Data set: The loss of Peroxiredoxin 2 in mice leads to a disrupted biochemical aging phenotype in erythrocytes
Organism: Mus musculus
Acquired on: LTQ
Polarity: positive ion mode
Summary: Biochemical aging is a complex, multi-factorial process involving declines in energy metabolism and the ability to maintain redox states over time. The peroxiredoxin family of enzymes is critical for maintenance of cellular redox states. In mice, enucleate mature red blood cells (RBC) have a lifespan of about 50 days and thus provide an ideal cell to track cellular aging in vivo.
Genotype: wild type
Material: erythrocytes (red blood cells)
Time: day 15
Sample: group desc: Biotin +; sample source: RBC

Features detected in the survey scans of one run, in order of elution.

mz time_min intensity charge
858.6 0.63 1.4e4 -
710.6 0.63 1.3e4 -
774.5 0.63 1.3e4 -
793.7 0.63 1.3e4 -
986.4 0.63 1.2e4 1
125.0 0.64 8.9e4 -
750.6 0.64 8.7e4 1
510.7 0.64 7.6e4 -
850.4 0.64 7.4e4 1
818.5 0.64 7.2e4 1
564.6 0.64 6.9e4 1
548.7 0.64 6.5e4 1
798.4 0.64 6.4e4 1
632.6 0.64 5.8e4 1
290.9 0.64 5.6e4 -
496.7 0.64 5.4e4 -
716.5 0.64 5.3e4 1
648.6 0.64 5.1e4 1
656.7 0.64 5.0e4 1
732.5 0.64 4.9e4 1
730.5 0.64 4.8e4 1
784.5 0.64 4.8e4 -
866.4 0.64 4.6e4 1
668.6 0.64 4.2e4 -
442.6 0.64 3.5e4 -
718.6 0.64 3.5e4 1
594.5 0.64 3.5e4 -
868.6 0.64 3.5e4 -
665.4 0.64 3.5e4 -
622.6 0.64 3.4e4 1
360.8 0.64 3.2e4 -
752.6 0.64 3.2e4 -
758.7 0.64 2.8e4 -
706.4 0.64 2.8e4 -
816.5 0.64 2.4e4 -
885.6 0.64 2.3e4 -
623.7 0.64 2.3e4 1
742.6 0.64 2.3e4 -
817.6 0.64 2.2e4 -
748.6 0.64 2.2e4 -
741.5 0.64 2.2e4 -
910.6 0.64 2.1e4 1
790.5 0.64 2.1e4 -
746.5 0.64 2.1e4 -
970.5 0.64 2.0e4 -
740.7 0.64 2.0e4 -
658.7 0.64 2.0e4 -
786.7 0.64 1.8e4 -
876.6 0.64 1.7e4 -
882.3 0.64 1.7e4 -
950.5 0.64 1.7e4 -
610.4 0.64 1.6e4 -
894.6 0.64 1.6e4 -
838.3 0.64 1.6e4 -
229.1 0.64 1.5e4 -
804.6 0.64 1.5e4 -
573.6 0.64 1.5e4 -
444.7 0.64 1.5e4 -
612.7 0.64 1.4e4 -
583.7 0.64 1.3e4 -
722.7 0.64 1.3e4 -
827.8 0.64 1.1e4 -
638.7 0.64 1.1e4 -
988.5 0.64 1.1e4 -
760.5 0.64 1.1e4 -
900.6 0.64 1.0e4 -
137.0 0.64 7.8e4 -
700.5 0.64 7.7e4 1
211.2 0.64 5.6e4 -
433.3 0.64 5.3e4 1
362.8 0.64 4.9e4 -
512.5 0.64 4.0e4 -
836.5 0.64 3.9e4 1
532.7 0.64 3.7e4 -
672.6 0.64 3.6e4 -
724.7 0.64 3.5e4 -
418.4 0.64 3.4e4 -
824.6 0.64 3.3e4 1
293.0 0.64 3.2e4 -
640.8 0.64 3.2e4 -
588.7 0.64 3.1e4 1
531.7 0.64 3.1e4 -
613.9 0.64 2.9e4 -
820.6 0.64 2.9e4 -
688.6 0.64 2.8e4 1
652.6 0.64 2.7e4 -
554.7 0.64 2.6e4 -
636.8 0.64 2.5e4 -
568.7 0.64 2.3e4 -
557.1 0.64 2.3e4 -
526.5 0.64 2.3e4 -
516.8 0.64 2.3e4 -
599.8 0.64 2.2e4 -
674.7 0.64 1.9e4 -
591.8 0.64 1.9e4 -
572.4 0.64 1.9e4 -
639.5 0.64 1.7e4 -
590.7 0.64 1.7e4 -
626.4 0.64 1.7e4 -
555.8 0.64 1.6e4 -
584.8 0.64 1.5e4 -
448.9 0.64 1.4e4 -
482.8 0.64 1.4e4 -
539.7 0.64 1.4e4 -
534.7 0.64 1.4e4 -
538.6 0.64 1.3e4 -
769.6 0.64 1.3e4 -
845.4 0.64 1.3e4 1
764.5 0.64 1.3e4 -
628.6 0.64 1.2e4 -
655.5 0.64 1.1e4 -
601.7 0.64 1.1e4 -
830.0 0.64 1.1e4 -
806.6 0.64 1.1e4 -
862.3 0.64 1.1e4 -
246.2 0.65 7.2e4 -
197.1 0.65 6.1e4 -
220.1 0.65 5.4e4 -
552.6 0.65 4.8e4 -
279.0 0.65 4.5e4 1
604.5 0.65 4.3e4 1
484.8 0.65 4.1e4 -
500.7 0.65 3.3e4 -
520.7 0.65 3.3e4 -
486.8 0.65 2.7e4 -
233.0 0.65 2.6e4 -
248.9 0.65 2.6e4 -
213.2 0.65 2.5e4 -
735.8 0.65 2.4e4 -
644.0 0.65 2.2e4 1
620.8 0.65 2.2e4 -
178.1 0.65 1.9e4 -
606.6 0.65 1.9e4 -
755.6 0.65 1.8e4 -
281.0 0.65 1.8e4 -
794.8 0.65 1.8e4 -
522.7 0.65 1.7e4 -
470.7 0.65 1.6e4 -
235.1 0.65 1.6e4 -
454.9 0.65 1.5e4 -
567.9 0.65 1.5e4 -
380.7 0.65 1.5e4 -
234.1 0.65 1.4e4 -
596.0 0.65 1.4e4 -
372.1 0.65 1.4e4 -
304.1 0.65 1.3e4 -
592.9 0.65 1.3e4 -
586.5 0.65 1.3e4 -
576.9 0.65 1.2e4 -
504.7 0.65 1.2e4 -
529.2 0.65 1.1e4 -
252.2 0.65 1.0e4 -
503.7 0.65 1.0e4 -
143.1 0.66 7.4e4 -
399.1 0.66 4.2e4 -
156.1 0.66 3.5e4 -
256.9 0.66 3.4e4 -
164.1 0.66 3.3e4 -
157.1 0.66 2.9e4 -
128.2 0.66 2.6e4 -
113.1 0.66 2.1e4 -
241.1 0.66 2.0e4 -
254.1 0.66 1.9e4 -
263.1 0.66 1.9e4 -
419.7 0.66 1.8e4 -
271.2 0.66 1.6e4 -
352.8 0.66 1.5e4 -
297.1 0.66 1.3e4 -
112.2 0.66 1.2e4 -
317.2 0.66 1.1e4 -
126.1 0.66 5.4e4 -
224.1 0.66 1.8e4 -
323.1 0.66 1.8e4 -
330.0 0.66 1.5e4 -
131.0 0.67 8.4e4 -
216.1 0.67 5.1e4 -
130.4 0.67 3.7e4 -
309.1 0.67 3.2e4 1
228.1 0.67 2.7e4 -
212.2 0.67 1.5e4 -
120.1 0.68 7.0e4 -
277.1 0.68 5.4e4 -
383.7 0.68 5.2e4 -
225.2 0.68 3.4e4 -
307.1 0.68 1.8e4 -
231.0 0.68 1.5e4 -
201.2 0.68 8.7e4 -
338.2 0.68 8.1e4 -
472.0 0.68 7.2e4 -
162.2 0.68 6.9e4 -
268.1 0.68 6.3e4 -
221.1 0.68 3.3e4 -
251.1 0.68 2.0e4 -
372.1 0.68 1.4e4 -
334.7 0.68 1.3e4 -
187.2 0.69 8.3e4 -
193.1 0.69 4.1e4 -
284.3 0.69 3.9e4 -
354.7 0.69 2.6e4 -
200.3 0.69 2.5e4 -
370.7 0.69 1.8e4 -
248.1 0.70 5.6e4 -
219.2 0.70 4.0e4 -
375.9 0.70 3.7e4 -
373.0 0.70 1.8e4 -
247.2 0.70 1.4e4 -
335.1 0.70 1.0e4 -
121.1 0.70 5.7e4 1
166.1 0.70 3.0e4 -
215.2 0.70 1.7e4 -
269.1 0.70 1.7e4 -
196.2 0.70 1.5e4 -
267.2 0.70 1.5e4 -
252.1 0.71 1.3e4 -
300.0 0.71 1.2e4 -
346.0 0.72 1.6e4 -
256.4 0.72 1.2e4 -
146.2 0.72 4.8e4 -
138.1 0.73 7.5e4 -
394.5 0.73 5.6e4 -
454.2 0.73 1.2e4 -
323.2 0.74 3.8e4 -
453.9 0.74 9.9e3 -
454.9 0.74 4.4e4 1
272.1 0.74 1.8e4 -
379.3 0.75 2.4e4 1
310.2 0.75 1.1e4 -
509.9 0.76 1.5e4 1
303.0 0.76 1.2e4 -
247.1 0.77 1.0e4 -
244.2 0.77 1.5e4 -
369.3 0.78 3.8e4 1
268.1 0.79 1.8e4 -
344.7 0.79 1.6e4 -
459.1 0.79 6.7e4 1
144.1 0.79 3.0e4 -
252.1 0.79 2.1e4 -
184.1 0.79 1.7e4 -
246.1 0.82 5.9e4 -
346.0 0.82 2.5e4 1
335.1 0.84 6.8e4 -
175.1 0.84 3.1e4 -
269.1 0.85 3.5e4 1
292.0 0.85 1.7e4 -
391.0 0.85 1.6e4 -
309.0 0.85 1.1e4 -
293.1 0.85 1.0e4 -
336.1 0.88 2.2e4 -
578.0 0.88 1.2e4 1
278.1 0.89 4.5e4 -
394.5 0.90 5.7e4 -
248.2 0.92 1.4e4 -
249.2 0.93 4.6e4 1
329.9 0.96 1.3e4 -
146.1 0.98 1.8e4 -
162.1 0.99 3.1e4 -
224.1 0.99 2.3e4 -
218.2 0.99 1.5e4 -
240.1 0.99 1.1e4 -
219.1 1.00 7.4e4 -
133.1 1.00 5.7e4 -
484.3 1.00 2.3e4 1
411.3 1.00 1.6e4 1
274.1 1.00 1.2e4 -
526.9 1.01 2.6e4 -
130.2 1.03 4.1e4 -
409.2 1.05 2.5e4 -
410.2 1.05 1.2e4 -
428.1 1.08 3.2e4 -
535.2 1.08 1.4e4 1
208.0 1.09 2.0e4 -
138.4 1.09 1.5e4 -
357.9 1.09 1.3e4 -
317.8 1.09 1.0e4 -
563.8 1.10 7.0e4 1
338.0 1.10 6.0e4 -
230.0 1.10 4.2e4 -
192.1 1.10 2.8e4 -
275.8 1.10 2.2e4 -
229.2 1.10 2.1e4 -
158.2 1.10 1.9e4 -
357.0 1.10 1.7e4 -
356.0 1.10 1.1e4 -
283.1 1.10 1.5e4 -
694.8 1.10 1.5e4 -
249.9 1.10 1.1e4 -
216.2 1.10 1.1e4 -
279.8 1.11 3.9e4 -
247.1 1.11 2.6e4 -
221.9 1.11 2.3e4 -
234.1 1.11 1.7e4 -
113.2 1.11 1.3e4 -
267.3 1.11 1.2e4 -
239.1 1.12 1.3e4 -
236.0 1.12 1.2e4 -
252.0 1.12 1.3e4 -
321.2 1.12 1.2e4 -
579.6 1.13 2.7e4 -
661.9 1.13 1.5e4 -
606.7 1.13 1.4e4 -
259.0 1.13 1.3e4 -
659.8 1.13 1.1e4 -
365.1 1.13 1.1e4 -
546.8 1.14 7.0e4 1
212.9 1.14 4.9e4 -
302.8 1.14 3.2e4 -
175.1 1.14 2.7e4 -
608.0 1.14 1.8e4 -
214.1 1.14 1.8e4 -
258.5 1.14 1.7e4 -
287.0 1.14 1.7e4 -
371.1 1.14 1.6e4 -
744.0 1.14 1.6e4 1
326.4 1.14 1.5e4 -
281.0 1.14 1.1e4 -
266.0 1.14 1.2e4 -
301.1 1.14 1.0e4 -
370.8 1.16 1.9e4 -
113.2 1.16 2.3e4 -
330.1 1.16 1.7e4 -
668.1 1.16 1.6e4 -
276.3 1.16 1.2e4 -
251.1 1.17 4.2e4 -
700.9 1.17 1.4e4 -
241.2 1.17 1.2e4 -
394.4 1.17 5.2e4 -
292.1 1.17 3.3e4 1
655.9 1.17 2.1e4 -
290.1 1.17 1.9e4 1
112.2 1.17 1.6e4 -
444.8 1.17 1.6e4 -
231.1 1.17 1.4e4 -
289.0 1.18 1.5e4 -
350.0 1.18 1.1e4 -
177.1 1.19 1.0e4 -
223.9 1.20 2.4e4 -
149.1 1.21 2.8e4 -
744.0 1.21 2.1e4 -
190.1 1.21 1.2e4 -
216.2 1.21 1.2e4 -
111.1 1.21 1.1e4 -
192.0 1.22 1.2e4 -
349.0 1.23 6.0e4 1
685.9 1.24 1.9e4 1
383.2 1.26 5.1e4 1
354.1 1.26 1.1e4 -
205.1 1.26 3.4e4 -
247.1 1.26 1.8e4 -
212.1 1.26 1.5e4 -
193.0 1.26 1.5e4 -
209.9 1.27 4.6e4 -
121.1 1.27 3.7e4 -
352.2 1.27 1.4e4 1
344.2 1.28 3.5e4 1
194.0 1.28 1.4e4 -
366.1 1.28 1.5e4 -
160.1 1.28 1.2e4 -
330.0 1.28 1.2e4 -
204.1 1.29 2.1e4 -
145.1 1.30 4.4e4 -
411.2 1.30 3.5e4 -
276.1 1.30 3.1e4 -
805.4 1.30 2.7e4 -
517.4 1.30 2.3e4 1
313.1 1.30 1.8e4 -
410.1 1.30 1.7e4 -
522.9 1.30 1.4e4 1
241.2 1.30 1.0e4 -
470.1 1.30 4.4e4 1
235.0 1.30 2.4e4 -
206.1 1.30 1.4e4 -
266.1 1.30 1.3e4 -
237.9 1.30 1.0e4 -
195.9 1.31 6.4e4 -
279.1 1.31 2.2e4 -
146.2 1.31 1.6e4 -
556.1 1.31 1.2e4 -
130.1 1.32 5.9e4 -
138.3 1.32 5.4e4 -
147.1 1.32 4.9e4 -
274.0 1.32 2.9e4 1
336.2 1.32 1.8e4 -
278.3 1.32 1.6e4 -
237.2 1.32 1.4e4 -
698.1 1.32 1.2e4 -
167.1 1.32 4.2e4 -
198.1 1.33 5.1e4 -
276.1 1.34 3.3e4 -
337.0 1.34 2.6e4 -
424.1 1.34 2.0e4 -
666.1 1.34 1.3e4 -
298.3 1.34 1.2e4 -
407.1 1.34 1.0e4 -
291.8 1.34 5.0e4 1
400.8 1.34 4.7e4 -
705.2 1.34 4.5e4 -
397.1 1.34 4.0e4 -
640.8 1.34 3.6e4 -
707.0 1.34 3.1e4 -
398.1 1.34 2.7e4 -
